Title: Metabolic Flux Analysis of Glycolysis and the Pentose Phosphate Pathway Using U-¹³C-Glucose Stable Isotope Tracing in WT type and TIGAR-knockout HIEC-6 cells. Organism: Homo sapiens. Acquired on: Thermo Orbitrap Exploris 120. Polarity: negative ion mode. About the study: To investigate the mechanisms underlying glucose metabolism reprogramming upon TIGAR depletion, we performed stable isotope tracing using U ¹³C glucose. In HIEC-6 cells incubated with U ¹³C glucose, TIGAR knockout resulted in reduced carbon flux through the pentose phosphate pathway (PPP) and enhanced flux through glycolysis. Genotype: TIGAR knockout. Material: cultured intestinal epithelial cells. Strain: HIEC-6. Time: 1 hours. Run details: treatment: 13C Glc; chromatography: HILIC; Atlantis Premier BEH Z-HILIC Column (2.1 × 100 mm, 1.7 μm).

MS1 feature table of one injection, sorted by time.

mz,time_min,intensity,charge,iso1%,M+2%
191.020,6.27,6.0e5,1,14,-
304.979,6.27,5.8e5,1,15,-
567.923,6.27,5.2e5,1,21,-
218.942,6.27,4.8e5,-,-,-
194.901,6.27,4.6e5,-,-,-
410.914,6.27,4.2e5,1,17,17
583.890,6.27,3.4e5,-,-,-
534.448,6.27,3.0e5,2,51,-
573.898,6.27,3.0e5,2,59,-
659.885,6.27,2.8e5,-,-,-
533.948,6.27,2.8e5,1,55,-
798.930,6.27,2.7e5,2,56,-
275.872,6.27,2.5e5,-,-,-
625.934,6.27,2.4e5,1,23,-
264.474,6.27,2.2e5,-,-,-
266.909,6.27,2.1e5,-,-,-
202.026,6.27,1.8e5,-,-,-
201.025,6.28,1.3e6,1,6,-
527.970,6.28,9.4e5,1,11,-
392.903,6.28,8.4e5,1,17,14
481.942,6.28,8.3e5,-,-,-
545.431,6.28,6.1e5,2,57,-
622.927,6.28,5.0e5,-,-,-
516.973,6.28,3.7e5,2,53,-
256.862,6.28,3.5e5,-,-,-
483.936,6.28,2.7e5,1,28,-
816.405,6.28,2.5e5,2,57,-
111.009,6.28,2.4e5,-,-,-
838.381,6.28,2.2e5,2,60,-
565.901,6.28,2.0e5,-,-,-
662.831,6.28,1.7e5,1,35,-
427.851,6.28,6.4e5,-,-,-
609.961,6.28,3.1e5,1,27,-
500.950,6.29,2.0e5,-,-,-
346.056,6.29,1.9e5,-,-,-
425.081,6.29,4.4e5,-,-,-
168.989,6.29,3.8e5,-,-,-
176.895,6.30,8.1e5,-,-,-
346.982,6.30,4.8e5,1,13,-
115.004,6.30,1.9e5,-,-,-
598.883,6.30,1.9e5,-,-,-
199.851,6.30,1.4e6,-,-,-
229.047,6.30,6.6e5,-,-,-
437.992,6.30,2.7e5,-,-,-
247.057,6.30,2.7e5,-,-,-
216.847,6.30,2.1e5,-,-,-
666.891,6.30,2.0e5,-,-,-
316.779,6.31,1.4e6,-,-,-
158.939,6.31,1.0e6,-,-,-
338.066,6.31,9.9e5,1,9,-
314.785,6.32,2.4e5,-,-,-
216.861,6.32,2.1e5,-,-,-
216.848,6.33,1.9e5,-,-,-
317.779,6.33,5.3e5,-,-,-
200.851,6.34,3.2e5,-,-,-
96.970,6.34,7.3e5,-,-,-
137.892,6.34,3.5e5,-,-,-
141.017,6.35,7.2e5,-,-,-
96.970,6.36,6.7e5,-,-,-
114.934,6.36,6.3e5,-,-,-
216.847,6.36,1.7e5,-,-,-
402.011,6.37,2.3e5,-,-,-
261.073,6.38,2.3e5,-,-,-
275.088,6.38,2.3e5,-,-,-
117.929,6.39,1.5e6,-,-,-
192.911,6.39,9.4e5,-,-,-
135.895,6.39,9.8e5,-,-,-
354.061,6.39,6.3e5,1,11,5
132.900,6.39,4.5e5,-,-,-
137.892,6.39,3.1e5,-,-,-
194.909,6.40,3.4e5,-,-,-
141.017,6.41,8.6e5,-,-,-
176.895,6.41,8.2e5,-,-,-
191.984,6.41,5.3e5,-,-,-
610.090,6.41,3.8e5,1,13,-
199.851,6.41,8.4e5,-,-,-
117.929,6.42,1.5e6,-,-,-
158.939,6.42,8.9e5,-,-,-
114.934,6.42,7.1e5,-,-,-
118.927,6.43,4.1e5,-,-,-
135.895,6.43,8.9e5,1,8,-
742.068,6.44,7.3e5,1,26,9
176.895,6.44,9.3e5,-,-,-
132.900,6.44,4.6e5,-,-,-
620.020,6.44,3.6e5,1,21,-
213.908,6.45,1.9e5,-,-,-
135.895,6.46,1.0e6,-,-,-
114.934,6.46,7.3e5,-,-,-
117.929,6.46,1.6e6,-,-,-
141.017,6.46,9.7e5,-,-,-
192.911,6.46,9.5e5,-,-,-
191.984,6.46,6.1e5,-,-,-
78.959,6.47,5.5e5,-,-,-
135.895,6.47,9.2e5,-,-,-
158.939,6.47,9.0e5,-,-,-
137.892,6.47,3.3e5,-,-,-
168.989,6.47,3.2e5,-,-,-
190.986,6.48,2.4e5,-,-,-
78.959,6.49,5.2e5,-,-,-
141.017,6.49,9.4e5,-,-,-
134.047,6.50,2.7e5,-,-,-
238.836,6.50,1.7e5,-,-,-
114.934,6.51,7.4e5,-,-,-
176.895,6.52,8.7e5,-,-,-
118.927,6.52,3.9e5,-,-,-
191.984,6.52,6.1e5,-,-,-
168.989,6.52,3.3e5,-,-,-
216.856,6.52,2.5e5,-,-,-
117.929,6.53,1.6e6,-,-,-
96.970,6.54,4.8e5,-,-,-
99.926,6.54,3.6e5,-,-,-
114.934,6.55,7.0e5,-,-,-
238.969,6.55,1.9e5,-,-,-
192.911,6.55,1.1e6,-,-,-
240.871,6.56,1.9e5,-,-,-
114.934,6.56,6.3e5,-,-,-
176.895,6.57,1.0e6,-,-,-
196.895,6.57,8.4e5,-,-,-
316.890,6.57,5.2e5,1,19,-
177.903,6.57,3.4e5,-,-,-
238.913,6.57,2.2e5,-,-,-
201.071,6.58,3.0e5,-,-,-
193.026,6.58,8.1e5,-,-,-
690.044,6.58,7.2e5,1,48,18
554.123,6.59,3.8e5,-,-,-
678.554,6.59,2.4e5,2,109,-
73.029,6.59,1.9e5,-,-,-
195.033,6.59,1.7e5,-,-,-
689.046,6.60,5.5e5,-,-,-
187.996,6.60,1.8e5,-,-,-
350.860,6.60,1.8e5,1,34,-
176.895,6.60,8.5e5,-,-,-
287.921,6.60,4.0e5,1,12,-
569.059,6.60,2.2e5,-,-,-
192.023,6.60,2.1e5,-,-,-
651.094,6.60,2.0e5,-,-,-
539.879,6.61,1.6e6,-,-,-
362.994,6.61,1.6e6,1,9,-
333.528,6.61,7.5e5,-,-,-
363.992,6.61,4.6e5,-,-,-
113.015,6.61,4.0e5,-,-,-
74.230,6.61,2.8e5,-,-,-
615.146,6.61,2.6e5,-,-,-
613.048,6.61,2.2e5,1,27,-
679.554,6.61,2.2e5,-,-,-
394.966,6.61,2.1e5,-,-,-
256.862,6.61,1.8e5,-,-,-
111.009,6.61,1.0e6,-,-,-
201.071,6.61,5.9e5,1,22,12
114.949,6.61,4.8e5,-,-,-
269.436,6.61,3.8e5,-,-,-
159.939,6.61,3.3e5,-,-,-
194.901,6.61,2.1e5,-,-,-
306.077,6.62,1.4e6,1,12,8
361.996,6.62,9.7e5,-,-,-
203.087,6.62,8.6e5,-,-,-
667.564,6.62,4.2e5,-,-,-
487.978,6.62,3.9e5,1,11,-
631.059,6.62,3.9e5,1,29,-
564.952,6.62,3.4e5,1,30,-
668.563,6.62,3.4e5,-,-,-
603.971,6.62,3.4e5,-,-,-
427.851,6.62,3.0e5,-,-,-
709.075,6.62,2.5e5,-,-,-
538.022,6.62,2.1e5,-,-,-
306.057,6.62,2.0e5,-,-,-
635.121,6.62,1.8e5,1,31,-
79.008,6.62,1.7e5,-,-,-
193.026,6.62,1.4e6,1,18,22
338.049,6.62,1.1e6,1,12,-
334.026,6.62,9.5e5,2,31,-
402.995,6.62,8.8e5,1,12,-
254.078,6.62,5.3e5,1,11,-
111.020,6.62,4.3e5,-,-,-
112.012,6.62,3.3e5,-,-,-
504.943,6.62,3.1e5,-,-,-
74.119,6.62,3.0e5,-,-,-
143.046,6.62,3.0e5,-,-,-
156.945,6.62,2.2e5,-,-,-
196.036,6.62,2.2e5,-,-,-
232.954,6.62,2.1e5,-,-,-
335.024,6.62,2.0e5,-,-,-
229.952,6.62,2.0e5,-,-,-
266.909,6.62,1.8e5,-,-,-
306.067,6.63,1.0e6,2,20,-
128.035,6.63,8.1e5,1,8,-
671.056,6.63,5.8e5,1,29,-
274.872,6.63,5.2e5,-,-,-
296.063,6.63,4.3e5,-,-,-
599.900,6.63,3.3e5,-,-,-
459.912,6.63,3.1e5,-,-,-
133.014,6.63,3.1e5,-,-,-
649.102,6.63,2.6e5,-,-,-
910.047,6.63,2.4e5,2,112,-
281.037,6.63,6.8e5,-,-,-
442.017,6.63,4.8e5,-,-,-
197.895,6.63,4.7e5,-,-,-
603.472,6.63,2.8e5,-,-,-
540.878,6.63,2.0e5,1,41,-
78.959,6.63,1.3e6,-,-,-
136.892,6.63,1.2e6,-,-,-
380.963,6.63,4.6e5,1,13,-
192.911,6.64,8.3e5,-,-,-
178.884,6.64,6.0e5,-,-,-
324.915,6.64,1.8e5,-,-,-
655.109,6.64,4.9e5,1,22,-
194.901,6.64,2.4e5,-,-,-
604.471,6.64,2.1e5,2,54,-
733.052,6.64,2.1e5,-,-,-
176.895,6.65,8.8e5,-,-,-
269.910,6.65,4.4e5,-,-,-
168.989,6.65,4.4e5,-,-,-
598.902,6.65,3.7e5,-,-,-
600.897,6.65,2.1e5,-,-,-
538.881,6.65,4.1e5,-,-,-
614.462,6.65,1.8e5,2,83,-
199.851,6.66,9.7e5,-,-,-
503.181,6.66,1.7e5,2,50,-
199.851,6.67,1.0e6,-,-,-
137.892,6.67,3.4e5,-,-,-
316.890,6.67,4.4e5,-,-,-
561.861,6.67,3.2e5,1,19,-
158.939,6.68,1.0e6,-,-,-
192.911,6.68,1.0e6,-,-,-
316.779,6.68,4.7e5,1,36,10
118.927,6.68,3.6e5,-,-,-
141.017,6.69,6.7e5,-,-,-
96.970,6.69,3.9e5,-,-,-
176.895,6.69,9.2e5,-,-,-
117.929,6.70,1.5e6,-,-,-
78.959,6.71,5.2e5,-,-,-
135.895,6.71,1.1e6,-,-,-
132.900,6.71,4.8e5,-,-,-
292.837,6.71,4.0e5,-,-,-
295.831,6.72,1.0e6,-,-,-
176.895,6.72,9.1e5,-,-,-
99.926,6.72,4.3e5,-,-,-
340.796,6.72,1.7e5,-,-,-
276.821,6.74,4.5e5,1,30,-
296.829,6.74,3.0e5,-,-,-
117.929,6.74,1.7e6,-,-,-
111.020,6.74,2.0e5,-,-,-
132.900,6.75,4.4e5,-,-,-
402.995,6.76,6.6e5,-,-,-
191.984,6.76,4.9e5,-,-,-
601.009,6.76,4.6e5,-,-,-
634.947,6.76,1.9e5,-,-,-
585.047,6.76,8.5e5,1,13,-
168.989,6.76,3.7e5,-,-,-
635.944,6.76,2.4e5,1,41,-
622.991,6.76,1.8e5,1,24,-
141.017,6.77,8.1e5,-,-,-
117.929,6.77,1.6e6,-,-,-
192.911,6.78,1.3e6,-,-,-
99.926,6.78,3.9e5,-,-,-
96.970,6.78,3.6e5,-,-,-
191.984,6.79,5.4e5,-,-,-
114.934,6.80,8.5e5,-,-,-
196.904,6.81,3.9e5,-,-,-
284.920,6.81,1.8e5,-,-,-
131.083,6.81,1.3e6,-,-,-
192.911,6.81,1.5e6,-,-,-
369.198,6.81,2.5e5,1,17,-
156.078,6.82,1.9e5,-,-,-
78.959,6.82,3.2e5,-,-,-
289.045,6.82,2.4e5,-,-,-
177.903,6.83,4.4e5,-,-,-
255.107,6.83,3.9e5,1,10,-
290.043,6.83,3.4e5,-,-,-
174.108,6.83,1.8e5,-,-,-
131.083,6.83,1.2e6,1,7,-
132.900,6.83,3.9e5,-,-,-
194.900,6.83,2.2e5,-,-,-
141.017,6.84,9.0e5,-,-,-
218.958,6.84,1.9e5,-,-,-
158.939,6.84,8.7e5,-,-,-
168.989,6.85,3.8e5,-,-,-
114.934,6.85,8.7e5,-,-,-
99.926,6.85,3.9e5,-,-,-
176.895,6.86,1.4e6,-,-,-
141.017,6.86,9.6e5,-,-,-
96.970,6.86,3.3e5,-,-,-
194.900,6.86,2.2e5,-,-,-
314.930,6.86,1.8e5,-,-,-
96.970,6.87,2.6e5,-,-,-
78.959,6.88,3.1e5,-,-,-
132.900,6.88,4.3e5,-,-,-
194.901,6.88,1.7e5,-,-,-
168.989,6.89,3.5e5,-,-,-
176.895,6.90,1.2e6,-,-,-
158.939,6.90,8.9e5,-,-,-
99.926,6.90,4.4e5,-,-,-
235.979,6.90,1.9e5,-,-,-
134.047,6.90,1.8e5,-,-,-
141.017,6.90,1.0e6,-,-,-
132.900,6.90,4.0e5,-,-,-
96.970,6.91,3.1e5,-,-,-
236.971,6.92,1.2e6,-,-,-
118.927,6.94,4.5e5,-,-,-
238.969,6.94,1.9e5,-,-,-
96.970,6.95,3.2e5,-,-,-
192.911,6.95,1.2e6,-,-,-
191.984,6.95,5.7e5,-,-,-
199.851,6.96,3.9e5,-,-,-
118.927,6.96,4.6e5,1,6,-
132.900,6.96,4.4e5,-,-,-
276.821,6.96,3.1e5,-,-,-
137.892,6.98,3.1e5,-,-,-
78.959,6.98,2.7e5,-,-,-
214.859,6.99,7.6e5,-,-,-
292.837,6.99,2.7e5,-,-,-
190.986,7.00,2.2e5,-,-,-
296.829,7.00,1.8e5,-,-,-
370.923,7.00,2.0e5,-,-,-
217.854,7.01,1.7e6,-,-,-
295.831,7.01,6.6e5,1,7,-
199.851,7.01,3.9e5,-,-,-
218.852,7.01,3.8e5,1,8,-
201.026,7.01,2.1e5,-,-,-
141.017,7.01,9.4e5,-,-,-
96.970,7.03,2.5e5,-,-,-
191.984,7.04,5.5e5,-,-,-
117.929,7.04,1.7e6,-,-,-
145.098,7.04,9.1e5,-,-,-
99.926,7.04,4.1e5,-,-,-
168.989,7.04,4.0e5,-,-,-
158.939,7.05,8.7e5,-,-,-
176.895,7.05,1.4e6,-,-,-
135.895,7.05,8.5e5,-,-,-
117.929,7.05,1.8e6,-,-,-
96.970,7.05,2.7e5,-,-,-
78.959,7.05,2.5e5,-,-,-
274.880,7.06,2.1e5,-,-,-
273.883,7.06,6.0e5,-,-,-
118.927,7.06,4.8e5,1,5,-
192.911,7.09,1.7e6,-,-,-
196.903,7.09,7.2e5,-,-,-
261.039,7.09,2.3e5,1,12,-
322.058,7.10,5.7e5,-,-,-
177.903,7.10,5.0e5,-,-,-
99.926,7.10,4.3e5,-,-,-
100.934,7.10,3.3e5,-,-,-
115.921,7.10,2.6e5,-,-,-
176.895,7.10,1.6e6,-,-,-
196.910,7.10,5.1e5,-,-,-
262.037,7.10,2.6e5,-,-,-
408.142,7.10,2.6e5,-,-,-
114.934,7.11,8.5e5,-,-,-
99.926,7.11,4.3e5,-,-,-
314.930,7.11,2.4e5,-,-,-
154.947,7.12,2.2e5,-,-,-
238.913,7.12,3.3e5,-,-,-
227.101,7.12,2.9e5,1,10,-
321.060,7.12,2.3e5,-,-,-
192.911,7.13,1.7e6,-,-,-
236.953,7.13,1.1e6,-,-,-
304.979,7.13,5.6e5,-,-,-
132.900,7.13,4.0e5,-,-,-
194.911,7.13,3.2e5,1,14,-
194.900,7.13,2.9e5,-,-,-
284.920,7.13,2.0e5,-,-,-
177.895,7.14,2.4e5,-,-,-
118.927,7.14,5.1e5,-,-,-
141.017,7.15,7.8e5,-,-,-
158.939,7.16,9.0e5,-,-,-
114.934,7.16,8.9e5,-,-,-
191.984,7.16,4.9e5,-,-,-
78.959,7.16,2.6e5,-,-,-
194.900,7.17,2.4e5,-,-,-
135.895,7.18,8.8e5,1,7,-
114.934,7.19,8.2e5,-,-,-
99.926,7.19,4.3e5,-,-,-
194.901,7.19,2.2e5,-,-,-
196.904,7.20,3.7e5,-,-,-
118.927,7.20,4.5e5,-,-,-
176.895,7.21,1.3e6,-,-,-
191.984,7.21,5.0e5,-,-,-
158.939,7.22,9.2e5,-,-,-
135.895,7.22,8.1e5,-,-,-
99.926,7.22,3.8e5,-,-,-
203.087,7.23,2.7e5,-,-,-
118.927,7.24,4.2e5,-,-,-
145.098,7.24,8.2e5,-,-,-
168.989,7.25,4.1e5,-,-,-
141.017,7.26,8.9e5,-,-,-
135.895,7.26,8.6e5,-,-,-
99.926,7.26,3.6e5,-,-,-
141.017,7.27,7.8e5,-,-,-
118.927,7.28,4.2e5,-,-,-
132.900,7.28,4.1e5,-,-,-
137.892,7.28,3.1e5,-,-,-
192.911,7.28,1.1e6,-,-,-
168.989,7.29,3.6e5,-,-,-
117.929,7.29,1.7e6,-,-,-
158.939,7.29,8.7e5,-,-,-
99.926,7.29,3.3e5,-,-,-
191.984,7.30,5.4e5,-,-,-
118.927,7.30,4.1e5,-,-,-
141.017,7.31,9.0e5,-,-,-
99.926,7.31,3.6e5,-,-,-
